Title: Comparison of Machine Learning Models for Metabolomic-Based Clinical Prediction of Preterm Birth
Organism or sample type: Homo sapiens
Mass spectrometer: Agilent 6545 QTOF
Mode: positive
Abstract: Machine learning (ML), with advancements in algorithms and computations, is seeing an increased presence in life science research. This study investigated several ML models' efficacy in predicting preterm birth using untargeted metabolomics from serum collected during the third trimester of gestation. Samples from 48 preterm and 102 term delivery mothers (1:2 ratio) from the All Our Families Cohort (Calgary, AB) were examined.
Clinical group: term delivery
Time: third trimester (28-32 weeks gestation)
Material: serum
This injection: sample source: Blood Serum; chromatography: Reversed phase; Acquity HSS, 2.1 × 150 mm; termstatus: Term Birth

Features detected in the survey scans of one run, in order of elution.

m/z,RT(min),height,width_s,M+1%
82.013,0.73,8.9e2,4,-
168.025,0.74,1.5e3,3,-
93.011,0.74,8.3e2,3,-
73.532,0.74,3.2e3,3,-
126.999,0.74,2.5e3,3,-
149.953,0.74,9.4e2,3,-
91.014,0.75,5.6e3,3,-
68.982,0.75,2.3e3,3,-
157.083,0.75,1.4e3,28,-
92.015,0.75,9.8e2,3,-
74.531,0.75,8.8e2,2,-
66.018,0.75,2.4e3,3,-
223.988,0.75,1.1e3,4,-
309.164,0.76,1.7e3,2,-
116.070,0.76,1.6e3,2,-
146.080,0.76,1.0e3,2,-
130.086,0.77,4.5e3,2,-
133.097,0.77,2.0e3,2,-
156.076,0.77,2.3e3,4,-
310.185,0.77,1.2e3,3,-
272.943,0.78,2.3e3,3,13
204.957,0.78,1.7e3,2,-
408.917,0.78,1.0e3,2,-
340.930,0.79,9.9e2,2,-
212.040,0.79,1.2e3,5,-
189.160,0.80,5.0e3,4,9
287.069,0.80,8.9e2,3,-
169.095,0.80,2.4e3,4,-
228.955,0.80,1.1e3,4,-
327.050,0.81,3.0e3,3,10
177.061,0.81,1.1e3,4,-
872.828,0.81,8.0e2,2,-
259.063,0.81,1.2e3,4,-
446.886,0.81,1.1e3,3,-
906.823,0.82,3.7e3,3,-
974.810,0.82,2.4e3,3,12
164.920,0.82,1.6e3,2,-
668.867,0.82,1.4e3,2,-
736.855,0.82,1.2e3,2,-
436.867,0.82,1.1e3,2,-
368.881,0.82,9.9e2,1,-
804.841,0.82,8.7e2,3,-
300.894,0.82,8.4e2,2,-
600.879,0.82,8.2e2,2,-
242.925,0.83,6.5e3,3,-
448.177,0.83,2.2e3,1,-
378.898,0.83,1.4e3,3,-
504.855,0.83,9.4e2,2,-
310.911,0.83,8.6e2,3,-
640.829,0.83,8.4e2,2,-
454.202,0.83,1.1e3,2,-
420.883,0.84,5.2e3,2,-
488.870,0.84,3.4e3,1,-
556.858,0.84,2.9e3,1,-
624.845,0.84,2.7e3,1,-
484.053,0.84,2.4e3,3,-
416.065,0.84,5.7e3,3,-
352.896,0.84,4.3e3,1,-
221.018,0.84,4.0e3,3,-
605.180,0.84,3.9e3,2,-
478.841,0.84,1.4e3,1,-
232.896,0.84,1.2e3,2,-
354.893,0.84,1.1e3,1,-
422.880,0.84,1.1e3,1,-
552.040,0.84,8.4e2,2,-
410.854,0.85,2.0e3,1,-
284.909,0.85,1.4e3,2,-
412.852,0.85,1.2e3,2,-
342.867,0.85,1.1e3,2,-
344.865,0.85,8.4e2,2,-
364.052,0.85,1.1e3,3,-
274.880,0.85,9.3e2,3,-
400.825,0.85,8.9e2,2,-
402.823,0.85,8.6e2,2,-
206.893,0.86,2.9e3,3,-
208.891,0.86,1.9e3,3,-
317.157,0.87,2.1e3,2,-
264.852,0.88,1.0e3,3,-
266.849,0.88,8.4e2,3,-
287.243,0.89,2.8e3,2,-
249.106,0.90,1.3e3,1,-
152.022,0.90,1.1e3,3,-
219.026,0.90,1.8e3,6,-
299.243,0.90,1.1e3,4,-
90.091,0.91,3.1e3,13,-
383.114,0.91,2.7e3,8,-
372.736,0.91,1.9e3,4,-
173.113,0.91,1.4e3,8,-
177.134,0.91,2.4e3,8,-
129.102,0.91,2.2e3,6,-
430.695,0.91,1.3e3,3,-
432.692,0.91,1.2e3,3,-
316.775,0.91,1.0e3,4,-
378.924,0.91,9.8e2,6,-
490.650,0.91,8.6e2,3,-
80.947,0.92,4.7e3,9,-
60.055,0.92,2.8e3,12,-
312.780,0.92,1.0e3,4,-
156.042,0.92,9.8e2,3,-
370.739,0.92,8.4e2,4,-
198.862,0.93,2.4e3,4,-
258.817,0.93,1.8e3,4,-
314.778,0.93,1.7e3,4,-
96.922,0.93,1.3e3,6,-
374.733,0.93,1.3e3,4,-
160.035,0.93,1.0e3,8,-
147.120,0.93,9.1e2,11,-
256.820,0.93,4.3e3,4,-
254.823,0.93,3.2e3,4,-
196.864,0.93,2.4e3,5,-
182.057,0.93,1.8e3,3,-
261.011,0.93,1.4e3,9,-
318.968,0.93,1.3e3,7,-
82.944,0.93,1.3e3,9,-
376.927,0.93,8.4e2,7,-
219.169,0.94,3.2e3,5,11
247.201,0.94,1.3e3,4,-
228.170,0.94,1.5e3,3,-
74.096,0.94,1.1e3,7,-
291.190,0.95,9.0e2,7,-
277.212,0.95,3.4e3,3,17
99.091,0.95,8.5e2,5,-
143.118,0.96,1.9e3,5,-
191.040,0.96,1.8e3,9,-
123.091,0.96,1.5e3,5,-
116.107,0.96,1.2e3,5,-
158.117,0.96,5.2e3,7,9
338.049,0.96,3.5e3,9,9
184.107,0.96,1.5e3,7,-
302.122,0.96,1.4e3,7,-
162.050,0.96,1.4e3,5,-
174.150,0.96,1.1e3,7,-
251.195,0.96,9.1e2,3,-
276.216,0.97,3.7e3,5,-
215.138,0.97,1.4e3,8,-
176.127,0.97,1.4e3,8,-
153.102,0.97,1.2e3,6,-
102.127,0.97,9.0e2,6,-
270.957,0.97,8.3e2,4,-
180.101,0.98,2.1e3,7,-
158.153,0.98,2.0e3,7,-
174.095,0.98,1.0e3,8,-
178.086,0.98,9.8e2,7,-
147.076,0.98,3.3e3,15,-
154.084,0.98,2.1e3,8,-
169.058,0.98,2.1e3,11,-
257.160,0.98,1.3e3,7,-
174.121,0.98,1.2e3,3,-
213.123,0.99,2.6e3,8,-
231.145,0.99,1.1e3,5,-
168.076,0.99,8.9e2,17,-
241.154,1.00,3.7e3,7,15
138.053,1.00,3.4e3,13,-
102.091,1.00,9.7e2,10,-
182.081,1.00,4.3e3,9,11
174.013,1.00,1.4e3,4,-
242.100,1.00,1.3e3,8,-
205.067,1.01,2.7e3,14,-
188.128,1.01,2.2e3,10,-
137.048,1.01,1.2e3,14,-
228.125,1.01,9.1e2,9,-
120.065,1.01,2.5e3,10,-
282.094,1.01,9.9e2,9,-
172.040,1.01,9.7e2,8,-
208.094,1.01,9.1e2,8,-
291.104,1.02,1.2e3,9,-
226.117,1.02,1.1e3,8,-
136.075,1.02,9.0e2,8,-
159.027,1.02,8.9e2,10,-
152.069,1.02,1.4e3,11,-
208.069,1.02,1.1e3,10,-
219.083,1.02,1.0e3,9,-
156.138,1.02,9.6e2,8,-
289.088,1.02,8.8e2,12,-
299.195,1.02,8.3e2,8,-
160.097,1.03,4.0e3,10,-
178.107,1.03,2.3e3,11,-
202.107,1.03,2.1e3,9,-
198.073,1.03,1.7e3,11,-
170.079,1.03,1.1e3,11,-
133.079,1.03,8.5e2,10,-
186.087,1.04,4.5e3,9,-
150.058,1.04,3.7e3,9,7
280.138,1.04,3.6e3,8,12
214.070,1.04,3.2e3,9,-
186.112,1.04,2.9e3,8,-
231.083,1.04,2.0e3,10,-
142.047,1.04,1.7e3,9,-
229.119,1.04,1.6e3,8,-
262.127,1.04,1.5e3,9,-
204.123,1.04,1.4e3,10,-
168.063,1.04,1.2e3,12,-
220.117,1.04,4.5e3,9,11
172.097,1.04,1.6e3,9,-
232.117,1.04,1.5e3,9,-
146.081,1.04,1.5e3,9,-
174.114,1.04,1.4e3,6,-
216.097,1.04,1.4e3,9,-
169.035,1.05,3.0e3,9,-
240.083,1.05,3.0e3,8,-
